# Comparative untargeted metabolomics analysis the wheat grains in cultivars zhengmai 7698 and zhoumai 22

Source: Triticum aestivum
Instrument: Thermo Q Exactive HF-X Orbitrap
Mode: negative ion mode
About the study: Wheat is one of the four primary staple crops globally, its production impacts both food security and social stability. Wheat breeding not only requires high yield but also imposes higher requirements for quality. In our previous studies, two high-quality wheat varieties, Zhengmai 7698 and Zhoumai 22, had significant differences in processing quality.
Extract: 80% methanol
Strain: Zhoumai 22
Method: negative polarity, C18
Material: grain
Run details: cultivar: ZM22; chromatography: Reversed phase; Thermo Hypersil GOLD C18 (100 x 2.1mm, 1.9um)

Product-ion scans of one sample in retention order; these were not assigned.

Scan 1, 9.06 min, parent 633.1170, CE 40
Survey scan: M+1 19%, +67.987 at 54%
m/z | intensità
---: | ---:
300.998 | 999
293.185 | 500
112.986 | 472
361.170 | 210
619.124 | 173
96.960 | 150
323.088 | 146

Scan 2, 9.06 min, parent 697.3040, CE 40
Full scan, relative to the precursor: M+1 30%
m/z | intensità
---: | ---:
300.987 | 999
152.997 | 254
279.237 | 227
78.958 | 185
281.253 | 174
216.188 | 163
541.986 | 158
59.911 | 150
117.887 | 150
127.829 | 148

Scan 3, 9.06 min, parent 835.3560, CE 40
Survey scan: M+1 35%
m/z | intensità
---: | ---:
301.014 | 999
300.971 | 920
711.041 | 358
188.204 | 317
485.238 | 303
449.980 | 298
159.190 | 275
135.972 | 273

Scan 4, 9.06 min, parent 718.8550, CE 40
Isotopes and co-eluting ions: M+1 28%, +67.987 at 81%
m/z | intensità
---: | ---:
300.983 | 999
281.252 | 550
221.752 | 549
282.255 | 362
248.275 | 317
120.926 | 280
177.953 | 256
61.977 | 247

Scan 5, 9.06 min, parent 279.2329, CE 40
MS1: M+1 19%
m/z | intensità
---: | ---:
279.233 | 999
261.227 | 5

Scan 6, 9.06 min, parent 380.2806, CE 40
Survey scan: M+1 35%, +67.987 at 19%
m/z | intensità
---: | ---:
380.281 | 999
74.024 | 931
336.255 | 865
318.244 | 266
174.956 | 231
175.959 | 181
300.975 | 157
146.962 | 140
243.950 | 74
290.253 | 63
301.017 | 62
292.268 | 61
72.045 | 54
118.051 | 52
147.964 | 48
272.066 | 35
274.868 | 34
111.996 | 33
145.818 | 31
58.059 | 31
129.017 | 29

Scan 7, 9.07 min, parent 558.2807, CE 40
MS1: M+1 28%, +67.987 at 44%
m/z | intensità
---: | ---:
490.295 | 999
279.233 | 916
558.279 | 311
78.958 | 250
300.972 | 192
301.016 | 127
152.997 | 114
242.224 | 101
241.220 | 96
210.055 | 78
154.027 | 63
241.013 | 51
237.810 | 49

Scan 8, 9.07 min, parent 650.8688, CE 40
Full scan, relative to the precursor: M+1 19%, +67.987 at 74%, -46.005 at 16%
m/z | intensità
---: | ---:
301.000 | 999
174.957 | 203
388.737 | 178
226.257 | 172

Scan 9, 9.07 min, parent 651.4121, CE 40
m/z | intensità
---: | ---:
300.999 | 999
133.003 | 224
138.174 | 198
156.893 | 188

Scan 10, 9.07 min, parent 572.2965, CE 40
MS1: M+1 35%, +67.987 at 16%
m/z | intensità
---: | ---:
279.233 | 999
504.311 | 664
78.959 | 126
300.997 | 100
224.072 | 70
221.750 | 68

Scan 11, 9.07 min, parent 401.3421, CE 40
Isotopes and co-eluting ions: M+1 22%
m/z | intensità
---: | ---:
401.343 | 999
300.982 | 91
112.984 | 60
359.335 | 25
81.034 | 24
180.974 | 22
122.037 | 17
361.000 | 15
340.122 | 13

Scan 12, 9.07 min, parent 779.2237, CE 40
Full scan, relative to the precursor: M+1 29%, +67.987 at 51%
m/z | intensità
---: | ---:
300.976 | 999
301.017 | 479
279.237 | 429
709.895 | 368
184.102 | 256
588.707 | 252

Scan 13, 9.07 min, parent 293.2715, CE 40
m/z | intensità
---: | ---:
96.959 | 999
216.055 | 28

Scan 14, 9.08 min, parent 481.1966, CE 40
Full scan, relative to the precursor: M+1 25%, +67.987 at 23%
m/z | intensità
---: | ---:
277.217 | 999
413.211 | 625
152.995 | 343
215.753 | 328
253.222 | 263
78.958 | 167
301.010 | 127
300.975 | 96
346.732 | 66
202.151 | 63
240.228 | 61
178.029 | 60

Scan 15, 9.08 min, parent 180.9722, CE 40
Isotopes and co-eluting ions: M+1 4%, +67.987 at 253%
m/z | intensità
---: | ---:
112.985 | 999
89.023 | 25
59.013 | 25
101.023 | 24

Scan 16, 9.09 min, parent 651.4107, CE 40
m/z | intensità
---: | ---:
300.972 | 999
221.746 | 965
301.020 | 885
174.957 | 839
143.038 | 543
242.974 | 515
314.786 | 507
94.936 | 498
285.186 | 456
96.932 | 443

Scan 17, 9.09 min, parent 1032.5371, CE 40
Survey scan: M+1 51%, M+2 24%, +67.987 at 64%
m/z | intensità
---: | ---:
301.002 | 999
112.986 | 308
219.066 | 270
178.874 | 268

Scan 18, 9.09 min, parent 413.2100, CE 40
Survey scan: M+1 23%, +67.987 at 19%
m/z | intensità
---: | ---:
277.217 | 999
152.995 | 229
413.211 | 223
300.988 | 50
277.185 | 36
78.959 | 30
277.168 | 26

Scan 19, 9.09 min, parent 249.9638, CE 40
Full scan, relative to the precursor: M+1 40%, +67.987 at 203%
m/z | intensità
---: | ---:
113.988 | 999
112.984 | 916
151.919 | 40
128.835 | 39
78.882 | 38
141.820 | 36
100.865 | 35
181.977 | 35

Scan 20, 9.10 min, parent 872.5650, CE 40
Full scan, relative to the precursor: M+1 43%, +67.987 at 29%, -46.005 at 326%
m/z | intensità
---: | ---:
300.970 | 999
301.013 | 838
710.459 | 424
441.672 | 316
275.131 | 306
389.069 | 295
86.929 | 264
420.263 | 260
385.352 | 249
65.891 | 243

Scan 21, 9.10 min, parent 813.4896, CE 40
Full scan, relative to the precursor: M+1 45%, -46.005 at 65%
m/z | intensità
---: | ---:
300.977 | 999
221.746 | 611
301.031 | 381
600.005 | 315
158.917 | 313
179.044 | 264

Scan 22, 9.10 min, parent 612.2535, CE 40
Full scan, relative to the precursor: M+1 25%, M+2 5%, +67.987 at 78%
m/z | intensità
---: | ---:
476.280 | 999
78.958 | 565
301.003 | 497
279.238 | 244
171.007 | 179
300.961 | 172
152.996 | 157
544.274 | 92
424.883 | 85
373.728 | 84
69.956 | 74
95.940 | 71

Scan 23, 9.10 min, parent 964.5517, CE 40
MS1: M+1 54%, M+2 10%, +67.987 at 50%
m/z | intensità
---: | ---:
300.997 | 999
112.985 | 408
589.573 | 206
322.017 | 190
99.010 | 185

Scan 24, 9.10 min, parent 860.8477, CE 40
m/z | intensità
---: | ---:
300.996 | 999
78.958 | 618
279.235 | 380
281.251 | 366
280.239 | 285
241.015 | 194
78.954 | 165
103.101 | 154

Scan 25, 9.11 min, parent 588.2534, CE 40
m/z | intensità
---: | ---:
255.233 | 999
112.985 | 973
528.310 | 777
452.279 | 645
248.961 | 585
215.194 | 389
316.948 | 308
303.232 | 253
520.267 | 245
215.167 | 219
78.958 | 175
180.974 | 169
301.004 | 146
476.280 | 71
224.071 | 54
86.986 | 48
287.267 | 47
152.995 | 47

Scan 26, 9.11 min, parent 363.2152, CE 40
m/z | intensità
---: | ---:
295.232 | 999
295.182 | 504
158.978 | 438
130.983 | 262
98.955 | 224
226.965 | 206
345.243 | 176
300.999 | 107
363.215 | 103
114.988 | 100
249.222 | 78
96.959 | 77
141.129 | 67
227.204 | 61
302.993 | 48
293.183 | 48
98.963 | 32
322.996 | 26
102.988 | 22
86.993 | 22
155.145 | 21

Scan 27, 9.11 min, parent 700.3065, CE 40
m/z | intensità
---: | ---:
301.002 | 999
112.985 | 586
221.746 | 526
181.053 | 283
522.223 | 279
152.047 | 275
249.937 | 275
488.378 | 266
246.009 | 260
114.117 | 258
63.974 | 257
300.939 | 256
320.860 | 246

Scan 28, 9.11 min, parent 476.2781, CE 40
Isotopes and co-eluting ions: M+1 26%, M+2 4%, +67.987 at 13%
m/z | intensità
---: | ---:
476.278 | 999
78.958 | 707
171.006 | 208
152.995 | 165
279.233 | 117
96.969 | 63
215.882 | 48
52.919 | 37
402.245 | 28
214.050 | 23
301.004 | 16

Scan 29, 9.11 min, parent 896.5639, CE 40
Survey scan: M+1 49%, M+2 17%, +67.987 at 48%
m/z | intensità
---: | ---:
300.988 | 999
112.985 | 516
710.778 | 264
761.767 | 179
247.243 | 144
477.294 | 144
338.004 | 140
535.472 | 140

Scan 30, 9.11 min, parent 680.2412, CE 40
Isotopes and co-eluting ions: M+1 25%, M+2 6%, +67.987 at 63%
m/z | intensità
---: | ---:
476.279 | 999
300.978 | 774
78.958 | 345
221.879 | 195
128.093 | 182
174.143 | 180
198.890 | 176
171.008 | 175
152.996 | 173
224.928 | 167
267.070 | 163
73.960 | 159

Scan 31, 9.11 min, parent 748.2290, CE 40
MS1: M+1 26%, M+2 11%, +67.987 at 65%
m/z | intensità
---: | ---:
301.012 | 999
300.968 | 827
255.236 | 671
710.362 | 557
78.958 | 506
280.239 | 409
152.996 | 363
281.251 | 346
210.992 | 269
511.415 | 261
131.045 | 258
279.234 | 253
311.007 | 228

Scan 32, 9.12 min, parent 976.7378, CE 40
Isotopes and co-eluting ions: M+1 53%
m/z | intensità
---: | ---:
279.233 | 999
976.740 | 886
255.237 | 329
301.002 | 303
78.959 | 222
152.996 | 112
188.014 | 84
622.680 | 80

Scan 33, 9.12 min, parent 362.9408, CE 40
m/z | intensità
---: | ---:
295.233 | 999
158.978 | 494
294.183 | 389
295.183 | 269
96.959 | 256
130.983 | 219
226.966 | 207
345.244 | 113
98.955 | 110
114.988 | 96
216.274 | 88
249.222 | 81
141.129 | 58
293.182 | 38
227.204 | 34
302.988 | 31
155.145 | 30
301.002 | 28
343.000 | 25
322.998 | 20

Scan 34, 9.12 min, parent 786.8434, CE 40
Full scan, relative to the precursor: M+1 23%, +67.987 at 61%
m/z | intensità
---: | ---:
300.971 | 999
301.015 | 615
709.376 | 488
592.362 | 291
226.782 | 243
241.017 | 226

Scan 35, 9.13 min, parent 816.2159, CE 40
m/z | intensità
---: | ---:
213.910 | 999
301.001 | 269
300.959 | 101
802.256 | 70
334.752 | 63

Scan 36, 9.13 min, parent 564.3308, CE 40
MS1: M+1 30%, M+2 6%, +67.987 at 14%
m/z | intensità
---: | ---:
279.233 | 999
504.310 | 928
214.220 | 101
78.958 | 97
214.246 | 68
224.068 | 62
300.984 | 44
279.201 | 39
56.034 | 35
279.184 | 29
152.997 | 29
242.084 | 27
168.044 | 26
504.232 | 24

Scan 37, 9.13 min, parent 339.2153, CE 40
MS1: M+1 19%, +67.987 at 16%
m/z | intensità
---: | ---:
271.228 | 999
59.013 | 660
339.216 | 552
108.990 | 59
300.979 | 51
127.000 | 42
183.012 | 39

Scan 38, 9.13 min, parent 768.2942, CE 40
m/z | intensità
---: | ---:
281.249 | 999
279.233 | 857
78.958 | 141
300.974 | 77
168.044 | 55
280.239 | 36
301.017 | 33
506.328 | 29
504.312 | 28
281.216 | 27
112.985 | 26
710.198 | 23
224.070 | 23
623.559 | 22

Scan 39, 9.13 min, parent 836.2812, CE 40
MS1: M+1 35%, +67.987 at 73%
m/z | intensità
---: | ---:
213.938 | 999
213.964 | 562
301.006 | 336
240.985 | 104
424.972 | 102
71.082 | 102
166.210 | 99
102.068 | 94
451.708 | 91

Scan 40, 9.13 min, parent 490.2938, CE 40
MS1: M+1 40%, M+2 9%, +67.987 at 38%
m/z | intensità
---: | ---:
279.233 | 999
490.295 | 922
78.958 | 385
301.006 | 131
300.970 | 97
237.222 | 60
210.055 | 58
152.996 | 54
92.104 | 49
85.041 | 48
322.812 | 47
248.064 | 46

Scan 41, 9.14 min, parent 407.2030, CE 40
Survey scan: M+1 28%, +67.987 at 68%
m/z | intensità
---: | ---:
339.215 | 999
271.229 | 498
300.990 | 399
59.013 | 390
152.995 | 345
78.959 | 198
112.986 | 112
326.991 | 108
346.999 | 93
293.183 | 79
112.094 | 74
91.878 | 65
377.999 | 64
78.947 | 59

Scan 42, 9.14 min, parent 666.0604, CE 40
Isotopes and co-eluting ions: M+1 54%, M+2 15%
m/z | intensità
---: | ---:
666.061 | 999
184.040 | 250
300.973 | 122
221.063 | 72
99.925 | 50
194.949 | 47
359.006 | 46
342.389 | 44
299.246 | 44
74.006 | 41
120.022 | 40
169.842 | 39

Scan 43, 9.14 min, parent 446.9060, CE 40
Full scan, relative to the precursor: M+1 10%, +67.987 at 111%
m/z | intensità
---: | ---:
174.955 | 999
242.943 | 442
146.960 | 434
300.977 | 84
310.935 | 48
118.967 | 37
175.042 | 25
160.978 | 22
301.018 | 21

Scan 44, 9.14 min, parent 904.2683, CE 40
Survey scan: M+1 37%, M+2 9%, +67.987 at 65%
m/z | intensità
---: | ---:
215.177 | 999
215.151 | 394
300.998 | 264
112.985 | 159
248.962 | 133
309.374 | 127
178.849 | 115
404.320 | 114
217.915 | 109
744.886 | 108
85.084 | 97

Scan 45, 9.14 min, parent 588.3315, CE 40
m/z | intensità
---: | ---:
112.985 | 999
248.961 | 453
255.234 | 285
316.947 | 280
528.308 | 263
452.278 | 201
180.973 | 173
301.010 | 168
303.236 | 131
300.966 | 110
78.958 | 90
384.939 | 35
159.163 | 32
575.439 | 31
99.113 | 30
212.807 | 29
233.024 | 24

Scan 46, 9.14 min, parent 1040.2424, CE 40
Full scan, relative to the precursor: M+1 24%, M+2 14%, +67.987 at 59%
m/z | intensità
---: | ---:
301.010 | 999
300.969 | 776
710.650 | 523
112.985 | 466
605.159 | 355
801.867 | 353
221.925 | 350
656.867 | 349
565.679 | 333
220.162 | 309
110.855 | 294

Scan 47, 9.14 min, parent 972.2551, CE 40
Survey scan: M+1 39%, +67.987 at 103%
m/z | intensità
---: | ---:
218.002 | 999
301.000 | 264
112.986 | 243
475.399 | 161
255.236 | 145
229.786 | 132
183.081 | 128
248.964 | 123

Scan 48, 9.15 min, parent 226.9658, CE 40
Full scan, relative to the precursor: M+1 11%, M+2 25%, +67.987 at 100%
m/z | intensità
---: | ---:
158.978 | 999
130.983 | 797
114.988 | 184
142.994 | 109
178.995 | 107
102.989 | 94
206.990 | 89
217.988 | 83
163.001 | 81
86.994 | 77
207.009 | 67
181.073 | 62
92.995 | 59
187.001 | 44
140.997 | 42
70.998 | 42
166.995 | 34
158.956 | 34
60.010 | 32
132.990 | 30
159.008 | 30
221.771 | 28
218.027 | 27

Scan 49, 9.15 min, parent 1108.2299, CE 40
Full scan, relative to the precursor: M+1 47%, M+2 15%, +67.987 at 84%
m/z | intensità
---: | ---:
300.991 | 999
112.985 | 253
710.542 | 196
986.792 | 168
591.901 | 167
788.139 | 158
716.982 | 142

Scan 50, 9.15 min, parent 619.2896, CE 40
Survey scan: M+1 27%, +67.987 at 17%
m/z | intensità
---: | ---:
619.292 | 999
301.006 | 740
78.958 | 477
152.996 | 387
96.969 | 185
303.234 | 147
84.047 | 135
241.013 | 130
333.223 | 124
259.109 | 123
131.144 | 109

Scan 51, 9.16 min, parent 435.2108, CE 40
m/z | intensità
---: | ---:
435.208 | 999
152.995 | 385
78.958 | 206
154.999 | 179
167.087 | 138
154.000 | 118
419.185 | 85
205.160 | 65
221.749 | 64
218.798 | 35
301.018 | 35
221.779 | 29
80.962 | 28
